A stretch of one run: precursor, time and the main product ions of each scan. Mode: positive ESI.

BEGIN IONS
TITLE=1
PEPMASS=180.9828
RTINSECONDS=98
97.969 11
100.899 6
101.003 100
101.079 8
102.006 6
102.997 38
105.981 7
106.963 6
110.006 6
113.961 10
123.985 6
126.979 7
128.053 6
134.950 11
137.072 7
138.001 7
138.055 11
138.959 7
140.011 8
140.997 9
141.959 20
144.984 8
156.970 6
159.010 8
159.970 11
161.094 6
162.971 48
180.981 8
END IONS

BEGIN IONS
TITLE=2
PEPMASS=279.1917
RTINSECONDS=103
127.886 7
134.093 8
138.963 7
150.913 7
151.145 7
163.146 7
168.922 7
183.045 7
191.091 7
195.911 7
196.865 7
198.954 10
204.068 8
208.941 8
214.916 7
225.097 7
230.907 9
230.934 8
233.913 8
240.964 7
240.993 7
246.030 8
256.172 7
266.945 8
271.904 9
277.149 12
277.237 11
279.192 100
END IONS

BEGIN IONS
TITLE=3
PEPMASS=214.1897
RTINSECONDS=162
101.002 5
107.074 5
116.008 5
122.968 6
124.009 6
134.034 6
134.082 6
134.982 9
135.055 12
136.999 7
144.003 7
152.135 6
154.156 9
161.913 6
163.050 6
163.987 6
170.010 7
170.152 13
171.154 6
191.127 8
192.017 6
195.010 7
196.179 6
196.868 6
201.057 6
209.950 6
212.176 24
214.190 100
END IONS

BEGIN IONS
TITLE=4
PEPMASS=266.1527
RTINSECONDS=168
120.952 2
122.071 3
122.095 2
127.941 2
130.066 2
144.087 2
163.109 4
168.036 2
168.093 2
181.086 2
182.047 2
182.094 3
184.070 3
186.087 6
194.096 4
195.104 4
196.109 4
199.106 2
208.112 2
209.120 2
211.096 3
227.889 2
236.144 3
238.152 3
248.144 10
249.102 2
264.133 3
266.154 100
END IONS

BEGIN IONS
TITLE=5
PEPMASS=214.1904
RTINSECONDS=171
125.990 1
136.971 2
140.143 2
148.044 2
152.142 10
153.087 2
154.160 3
163.146 5
167.153 2
168.064 2
170.154 21
171.156 7
179.155 2
196.183 6
197.117 2
212.176 37
214.192 100
END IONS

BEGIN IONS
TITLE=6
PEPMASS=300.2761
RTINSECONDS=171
140.141 7
154.158 3
169.119 5
171.123 3
179.161 3
181.121 5
209.152 3
213.103 3
214.016 3
220.100 4
223.095 5
223.128 3
235.127 3
235.165 4
240.198 3
246.061 3
251.082 3
253.044 3
257.191 3
257.250 6
263.736 6
280.130 3
282.187 6
298.101 3
298.137 4
298.205 5
298.241 4
300.278 100
END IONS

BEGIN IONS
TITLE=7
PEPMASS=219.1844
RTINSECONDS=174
90.004 4
93.066 4
103.061 4
105.069 12
106.067 4
113.870 4
122.093 5
134.945 4
145.075 4
147.007 4
149.107 5
150.119 4
152.966 4
161.114 4
173.065 4
175.997 4
178.943 7
183.032 4
186.106 4
189.151 3
194.113 4
195.057 4
196.933 4
203.137 4
204.108 3
217.092 4
219.185 100
END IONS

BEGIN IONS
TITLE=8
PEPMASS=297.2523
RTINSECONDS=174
94.069 9
109.069 8
128.060 11
157.100 8
163.083 8
163.994 8
167.108 8
170.166 8
173.121 8
175.077 8
199.112 8
203.046 8
210.198 9
213.137 9
217.016 9
231.061 10
232.904 8
233.199 8
236.975 8
240.073 9
250.962 8
258.046 9
259.032 8
272.089 8
272.131 9
279.143 8
285.060 9
297.254 100
END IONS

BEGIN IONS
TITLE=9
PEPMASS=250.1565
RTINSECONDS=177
103.064 8
104.063 6
105.070 12
121.024 6
127.069 7
139.076 6
175.114 8
187.001 6
191.037 7
191.144 6
191.943 8
195.035 7
195.066 7
204.086 7
207.107 11
208.109 6
208.919 6
209.115 6
211.071 6
212.078 7
220.110 25
222.051 6
225.101 8
227.040 10
228.070 7
234.920 7
248.144 100
250.159 80
END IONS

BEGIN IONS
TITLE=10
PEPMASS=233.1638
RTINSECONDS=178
67.000 11
105.069 20
107.047 12
113.069 12
132.089 11
135.082 10
143.085 15
145.097 17
148.082 12
154.049 16
155.031 11
158.977 14
161.102 11
183.080 12
184.075 12
188.110 11
189.779 13
191.081 12
191.941 11
193.044 13
193.075 12
202.063 13
205.065 12
205.133 11
209.005 11
214.931 12
231.091 11
233.163 100
END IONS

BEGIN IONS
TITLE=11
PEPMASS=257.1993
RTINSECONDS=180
103.059 3
105.069 5
107.090 3
115.060 3
119.085 3
124.122 3
129.010 3
145.080 3
147.117 3
160.029 3
162.971 3
178.943 4
179.107 3
181.117 3
183.137 14
187.122 3
204.122 3
205.084 3
207.083 3
207.162 4
213.024 3
217.065 3
219.071 4
221.037 3
236.981 3
255.039 3
255.174 7
257.201 100
END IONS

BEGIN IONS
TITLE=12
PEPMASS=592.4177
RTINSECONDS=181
160.097 100
161.098 18
181.103 7
186.013 7
191.069 8
224.083 7
228.100 7
235.087 6
256.115 8
279.189 6
285.080 8
287.117 7
299.007 6
303.103 6
330.173 7
342.820 6
346.111 7
369.124 7
375.206 6
392.854 7
405.139 7
455.258 7
457.176 7
495.277 7
501.761 7
543.630 6
578.197 7
592.421 94
END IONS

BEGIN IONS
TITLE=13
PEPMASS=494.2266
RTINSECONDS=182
49.006 9
195.113 7
233.089 9
233.117 7
241.740 8
264.040 10
265.247 8
278.173 8
283.040 8
289.144 9
300.141 8
300.217 7
315.158 8
333.200 9
369.078 8
385.191 8
392.246 7
413.282 7
414.089 7
414.300 7
428.172 9
436.103 10
450.248 8
457.265 7
485.690 8
491.303 17
492.262 11
494.227 100
END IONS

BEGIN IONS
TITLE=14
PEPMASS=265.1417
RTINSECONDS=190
105.065 5
108.092 5
121.109 5
131.082 4
137.094 5
141.054 13
142.063 7
144.054 4
147.080 6
161.114 5
164.086 4
165.091 7
168.090 7
169.062 5
175.076 7
177.088 9
187.186 6
189.124 4
191.104 5
197.067 5
207.102 8
212.905 5
227.022 6
233.123 6
234.191 4
263.127 17
263.159 6
265.143 100
END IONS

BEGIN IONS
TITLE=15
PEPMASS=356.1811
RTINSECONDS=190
105.069 7
121.061 7
121.098 9
131.050 9
136.074 7
151.077 7
166.130 7
183.083 8
187.145 8
193.080 7
194.083 7
194.904 7
217.117 8
220.928 7
235.103 8
244.104 8
253.070 8
260.022 7
262.064 10
264.134 7
273.183 8
279.193 15
310.905 7
313.175 8
353.239 8
354.195 8
354.242 10
356.182 100
END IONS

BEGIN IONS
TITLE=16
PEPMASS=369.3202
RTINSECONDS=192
98.978 6
106.075 6
114.099 6
159.092 6
161.010 6
168.105 7
171.083 6
191.113 6
193.133 6
204.165 7
206.192 6
211.134 6
215.030 10
223.030 6
229.056 8
256.070 6
269.158 7
278.247 31
295.193 7
295.278 12
296.031 8
307.101 7
320.272 9
321.097 6
327.300 6
353.165 10
367.237 12
369.323 100
END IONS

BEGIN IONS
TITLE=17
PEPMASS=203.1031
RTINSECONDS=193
98.972 4
109.102 5
111.081 4
126.070 5
133.021 4
136.127 4
145.097 4
154.066 4
155.052 4
155.088 4
155.105 4
161.091 4
162.970 8
164.111 4
165.125 21
166.969 4
168.064 4
169.068 4
169.955 4
175.061 4
175.113 4
179.033 4
180.068 4
180.989 7
191.083 5
191.146 4
193.088 4
203.102 100
END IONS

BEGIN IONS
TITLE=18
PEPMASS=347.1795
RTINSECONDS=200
115.040 5
143.095 8
144.096 6
165.060 6
167.071 6
167.110 7
174.961 5
184.072 6
191.111 5
201.093 6
207.100 8
209.126 5
212.057 6
239.145 6
254.096 7
256.105 6
257.180 6
262.116 6
265.857 6
270.170 5
276.018 6
301.134 6
302.141 5
315.179 6
327.182 8
345.167 11
345.246 16
347.181 100
END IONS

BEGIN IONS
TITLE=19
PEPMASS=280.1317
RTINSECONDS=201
97.069 8
114.840 8
147.079 7
163.012 7
180.087 7
183.096 7
196.907 6
197.094 8
203.101 39
204.110 11
205.118 7
210.095 17
211.096 19
213.050 6
219.032 7
219.103 12
223.137 7
234.125 11
235.097 7
237.117 12
239.117 7
241.085 8
250.114 7
252.137 9
270.138 9
274.091 7
278.139 17
280.133 100
END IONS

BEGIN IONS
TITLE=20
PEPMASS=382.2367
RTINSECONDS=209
149.080 3
184.132 3
197.058 2
220.182 3
251.063 3
251.122 4
252.133 4
260.198 5
265.157 3
288.228 4
288.934 3
305.165 3
309.124 3
310.210 2
318.237 14
319.241 3
325.158 3
338.906 3
342.672 3
343.653 3
348.908 3
351.676 3
360.260 2
367.240 3
379.244 19
380.160 4
380.246 8
382.238 100
END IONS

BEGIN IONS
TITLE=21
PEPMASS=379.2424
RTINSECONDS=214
137.057 15
148.075 41
149.060 17
176.089 17
210.085 23
225.043 17
235.147 14
240.146 15
252.088 15
256.000 16
260.208 23
260.234 15
270.891 14
288.234 17
290.102 18
291.221 14
299.082 16
306.111 14
318.239 100
323.206 16
336.875 15
340.211 24
341.203 18
358.822 15
372.680 19
377.142 20
377.233 25
379.244 76
END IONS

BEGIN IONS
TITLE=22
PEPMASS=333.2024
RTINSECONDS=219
101.000 7
105.069 8
116.070 6
135.081 9
148.082 5
151.077 6
175.108 7
189.130 8
199.114 5
209.146 6
229.120 6
232.931 8
234.102 6
239.065 6
240.152 6
252.108 5
255.178 9
268.115 5
269.123 7
281.115 5
291.219 5
296.774 6
299.205 5
301.172 11
313.183 8
331.188 24
331.217 6
333.203 100
END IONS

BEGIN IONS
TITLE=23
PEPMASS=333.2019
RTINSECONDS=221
119.109 3
137.095 4
159.079 3
159.119 4
197.139 3
197.976 3
201.127 4
223.051 3
235.142 4
237.056 3
241.127 4
249.111 4
253.101 3
254.061 3
254.944 4
256.172 6
257.118 4
260.099 3
267.101 3
275.903 4
285.036 3
299.000 3
315.201 8
316.228 3
331.147 4
331.188 14
331.225 4
333.201 100
END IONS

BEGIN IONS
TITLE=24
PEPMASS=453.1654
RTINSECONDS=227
110.842 9
193.092 10
220.159 10
225.163 9
241.997 11
256.140 13
289.001 11
295.168 9
321.150 12
331.230 10
357.135 11
360.400 10
367.210 10
376.085 12
385.941 11
388.134 10
398.309 10
399.867 14
409.432 11
412.147 11
412.988 10
417.213 13
424.120 12
424.234 10
450.203 11
451.204 17
451.355 16
453.169 100
END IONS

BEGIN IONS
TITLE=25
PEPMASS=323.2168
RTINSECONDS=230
101.006 8
137.060 8
157.094 10
159.086 7
165.130 7
168.090 10
176.081 8
176.147 8
177.092 8
184.139 8
189.036 8
192.116 7
193.119 7
200.104 8
210.951 9
211.129 9
214.108 7
217.855 9
221.075 8
243.135 7
245.076 17
250.149 9
294.283 7
303.231 8
306.215 11
321.111 8
321.279 8
323.219 100
END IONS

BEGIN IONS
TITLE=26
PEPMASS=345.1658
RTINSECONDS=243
117.067 6
119.046 6
141.076 9
147.002 6
149.058 6
162.091 6
167.067 6
181.122 6
205.090 7
215.983 6
251.148 7
257.043 7
257.796 7
258.129 7
267.942 7
268.280 7
271.132 10
285.084 8
303.915 6
304.005 7
316.963 7
320.174 6
321.165 6
323.066 6
336.171 6
343.145 8
343.187 13
345.167 100
END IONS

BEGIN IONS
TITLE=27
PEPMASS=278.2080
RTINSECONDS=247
131.089 3
133.063 3
143.086 3
143.867 3
147.120 3
151.101 3
164.967 4
167.984 3
181.945 3
182.947 4
187.112 3
188.009 3
193.102 4
195.915 3
209.129 3
215.033 3
215.906 3
218.932 5
229.102 4
235.166 3
235.954 3
238.896 3
245.119 3
257.116 3
260.160 3
262.909 3
276.128 3
278.209 100
END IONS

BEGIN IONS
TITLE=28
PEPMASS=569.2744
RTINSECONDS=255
111.120 3
136.000 4
263.135 3
300.166 3
302.124 3
342.036 3
343.104 3
357.870 3
361.180 3
382.081 3
392.035 3
406.238 3
406.470 4
409.231 4
429.681 3
435.221 5
436.227 4
439.102 4
448.840 4
469.266 3
481.229 3
483.723 3
509.256 8
510.259 3
528.205 3
541.280 5
542.287 5
569.278 100
END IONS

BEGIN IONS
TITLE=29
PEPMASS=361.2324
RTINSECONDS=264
63.912 10
176.063 11
206.092 12
219.098 17
225.109 12
226.941 10
234.901 10
235.096 12
237.111 15
255.177 11
275.157 12
278.151 12
281.192 10
286.178 17
286.311 13
289.113 10
295.169 11
308.113 10
317.168 12
321.911 10
323.206 10
331.215 12
333.981 12
345.194 14
347.275 12
358.223 11
359.217 100
361.231 50
END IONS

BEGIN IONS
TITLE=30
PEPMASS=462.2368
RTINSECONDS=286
116.925 4
131.112 4
152.039 4
182.035 4
187.104 5
189.091 4
195.026 4
211.148 4
216.073 4
219.096 4
220.159 4
235.136 4
288.197 4
304.953 3
305.161 3
315.162 4
321.161 4
344.894 3
346.893 4
369.874 4
382.065 4
393.225 4
400.835 4
404.214 4
427.472 3
429.103 5
456.180 4
462.237 100
END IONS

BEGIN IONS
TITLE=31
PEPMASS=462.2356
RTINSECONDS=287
106.077 6
112.988 6
161.094 5
189.896 6
224.900 5
232.109 8
236.141 5
247.152 5
253.180 5
280.158 7
282.057 7
285.110 6
320.876 6
331.219 6
338.284 6
348.262 6
349.184 6
356.143 6
367.218 5
393.194 5
397.204 11
405.239 6
418.858 5
421.232 5
433.236 5
442.310 5
447.343 5
462.238 100
END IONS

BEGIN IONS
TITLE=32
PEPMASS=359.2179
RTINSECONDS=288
125.062 8
133.107 9
137.134 8
150.063 8
180.980 7
187.919 9
188.120 7
209.097 7
242.196 8
243.259 10
244.935 7
246.052 7
254.915 7
256.051 8
259.108 9
277.224 9
282.907 9
285.093 7
317.083 9
320.930 9
328.930 7
343.734 12
347.163 11
348.853 11
357.194 24
357.226 7
357.274 10
359.217 100
END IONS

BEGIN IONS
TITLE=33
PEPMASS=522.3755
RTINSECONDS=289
116.010 5
130.040 5
131.070 6
145.099 5
223.130 5
236.146 32
260.969 6
310.086 6
320.875 6
327.127 7
364.963 6
379.869 5
382.173 6
395.244 5
396.721 7
422.255 6
433.940 5
446.858 12
458.233 5
470.652 6
478.801 6
484.032 7
500.477 6
503.326 6
504.355 10
508.474 6
520.358 7
522.376 100
END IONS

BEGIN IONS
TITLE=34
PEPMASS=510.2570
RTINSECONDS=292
108.086 6
137.116 5
143.088 6
212.075 7
220.059 6
231.103 6
248.179 7
251.154 7
255.132 8
279.210 6
287.093 9
290.903 8
315.003 6
317.211 6
321.122 6
414.948 5
424.490 7
425.696 7
430.820 6
431.246 6
431.911 6
457.985 8
461.266 7
461.347 7
469.188 6
497.086 7
508.718 6
510.260 100
END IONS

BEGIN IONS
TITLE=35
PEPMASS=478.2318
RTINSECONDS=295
124.991 2
151.111 1
153.038 1
176.108 2
226.974 2
230.009 2
247.139 2
256.099 1
269.081 2
280.118 2
285.931 2
339.060 2
370.872 1
378.680 2
381.202 2
390.703 2
397.888 2
398.031 2
409.260 2
419.514 2
424.748 2
429.297 2
430.031 2
433.228 3
437.172 2
440.830 2
453.129 2
478.234 100
END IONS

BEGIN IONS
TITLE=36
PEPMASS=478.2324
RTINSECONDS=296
476.325 1
478.233 100
END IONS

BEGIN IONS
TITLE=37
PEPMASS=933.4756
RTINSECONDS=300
478.233 100
479.235 31
480.231 24
481.233 8
END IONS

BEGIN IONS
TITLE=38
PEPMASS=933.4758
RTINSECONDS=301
478.234 100
479.235 28
480.230 37
481.234 8
END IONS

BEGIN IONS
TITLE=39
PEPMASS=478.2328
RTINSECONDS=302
475.726 1
476.232 1
478.236 100
END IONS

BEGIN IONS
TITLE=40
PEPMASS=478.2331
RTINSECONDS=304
476.222 1
478.235 100
END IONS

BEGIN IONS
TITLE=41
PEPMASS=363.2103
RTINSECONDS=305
106.071 10
110.069 10
124.988 9
138.982 9
145.106 10
147.120 10
158.968 11
173.136 11
203.145 10
218.105 13
243.057 11
265.260 12
286.935 10
287.117 10
287.314 11
297.179 11
300.892 10
315.187 15
317.136 11
317.221 10
328.226 9
336.773 10
340.230 10
349.005 9
360.173 10
360.233 10
361.237 25
363.213 100
END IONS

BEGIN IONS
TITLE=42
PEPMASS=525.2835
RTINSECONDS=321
136.044 8
184.073 8
198.971 8
212.998 8
226.965 13
236.163 10
256.074 11
353.119 12
365.208 8
387.249 9
393.206 8
426.206 8
434.240 11
435.258 16
436.258 13
437.226 9
448.861 10
464.296 8
473.274 8
495.273 15
496.270 8
507.276 15
508.275 8
509.266 8
514.223 12
522.377 27
523.386 17
525.285 100
END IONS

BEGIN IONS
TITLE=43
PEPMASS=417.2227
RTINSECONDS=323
167.069 10
179.065 18
180.073 11
199.073 26
203.062 9
204.127 9
205.083 13
207.096 9
215.101 13
219.098 63
220.101 20
233.116 9
245.114 42
259.129 100
260.137 23
285.146 29
286.145 10
313.176 27
325.140 10
338.263 9
353.171 12
371.181 93
372.184 28
383.219 22
384.232 10
399.215 10
414.241 10
417.227 43
END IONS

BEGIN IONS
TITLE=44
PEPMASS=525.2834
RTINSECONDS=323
132.036 6
174.022 6
236.150 6
237.075 6
244.098 6
282.100 8
326.868 6
389.190 8
404.173 6
409.190 6
410.871 7
419.220 6
421.244 9
425.511 6
433.237 5
435.253 22
437.233 16
438.225 5
441.218 5
452.265 6
452.718 6
464.284 6
504.519 7
507.278 20
521.246 6
522.371 8
523.379 13
525.285 100
END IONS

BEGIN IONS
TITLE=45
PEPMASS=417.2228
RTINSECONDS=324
110.033 10
121.022 8
167.066 14
179.066 14
180.076 9
199.072 8
203.105 9
205.085 14
215.105 13
218.127 11
219.098 17
219.130 9
235.088 9
245.117 18
246.121 10
247.135 9
259.130 51
260.130 10
267.150 8
273.148 10
285.145 25
313.175 16
371.182 100
372.184 22
372.213 12
383.219 15
384.226 12
417.225 14
END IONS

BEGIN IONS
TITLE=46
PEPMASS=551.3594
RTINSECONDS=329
133.105 3
157.062 3
191.107 3
229.198 3
235.135 5
251.128 4
257.197 3
259.165 3
263.131 40
269.148 4
275.200 7
281.141 22
282.144 6
285.180 4
293.212 4
295.156 36
296.161 9
299.155 6
313.167 49
314.170 16
315.173 4
317.160 4
331.178 17
332.187 4
391.225 3
519.328 3
537.369 8
551.359 100
END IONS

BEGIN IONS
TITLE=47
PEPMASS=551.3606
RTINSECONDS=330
251.130 5
255.151 3
263.130 42
264.132 10
265.145 4
269.142 4
279.190 3
281.140 29
282.142 7
283.159 3
284.160 3
293.208 2
295.155 56
296.161 11
299.153 9
301.174 3
313.167 55
314.172 12
317.156 3
331.177 13
519.339 2
537.376 4
551.361 100
END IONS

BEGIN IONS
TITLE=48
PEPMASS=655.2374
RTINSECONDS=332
279.191 8
301.176 27
302.184 7
398.173 7
401.229 7
505.216 7
508.204 9
509.217 7
521.218 11
523.200 11
524.197 20
524.248 10
525.214 8
526.204 9
533.232 8
539.221 12
540.231 16
550.187 7
551.218 11
553.205 19
554.209 8
568.230 41
569.227 11
570.240 11
580.197 7
597.233 6
611.244 8
655.238 100
END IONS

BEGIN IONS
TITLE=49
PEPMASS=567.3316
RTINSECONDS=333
124.966 12
165.129 10
179.069 12
193.069 13
195.013 12
205.090 10
229.066 10
232.087 11
278.103 10
279.104 47
279.191 59
280.108 18
280.197 13
295.150 11
296.109 15
297.114 71
299.127 14
311.131 13
312.147 14
313.182 11
329.137 13
342.138 15
535.305 40
536.314 14
552.313 18
564.320 10
565.339 21
567.333 100
END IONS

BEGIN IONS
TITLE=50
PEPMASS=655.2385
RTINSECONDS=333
279.191 7
301.174 9
397.199 6
401.231 8
492.214 5
497.217 5
498.220 5
506.230 6
509.218 9
518.221 6
523.198 13
524.225 6
533.224 9
534.219 7
539.233 11
540.237 12
541.239 6
551.217 14
552.232 6
553.204 12
554.210 14
568.229 40
569.235 15
569.936 6
570.234 8
595.210 9
611.249 10
655.237 100
END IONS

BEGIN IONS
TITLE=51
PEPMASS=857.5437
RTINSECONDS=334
230.991 9
280.194 10
291.123 8
295.160 16
299.157 7
300.823 7
301.173 100
302.177 23
313.169 23
314.170 7
331.167 8
349.171 9
367.173 9
465.262 14
551.358 27
552.364 9
573.348 7
579.359 24
580.354 9
581.416 7
582.122 8
587.358 8
588.358 10
599.301 9
600.249 7
605.368 13
852.519 10
857.543 36
END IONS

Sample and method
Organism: Cyanobacteria
Acquired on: maXis
Preparation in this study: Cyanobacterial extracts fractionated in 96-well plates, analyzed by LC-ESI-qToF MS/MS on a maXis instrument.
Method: LC-ESI-qToF MS/MS, maXis
Project: Cyanobacteria
Repository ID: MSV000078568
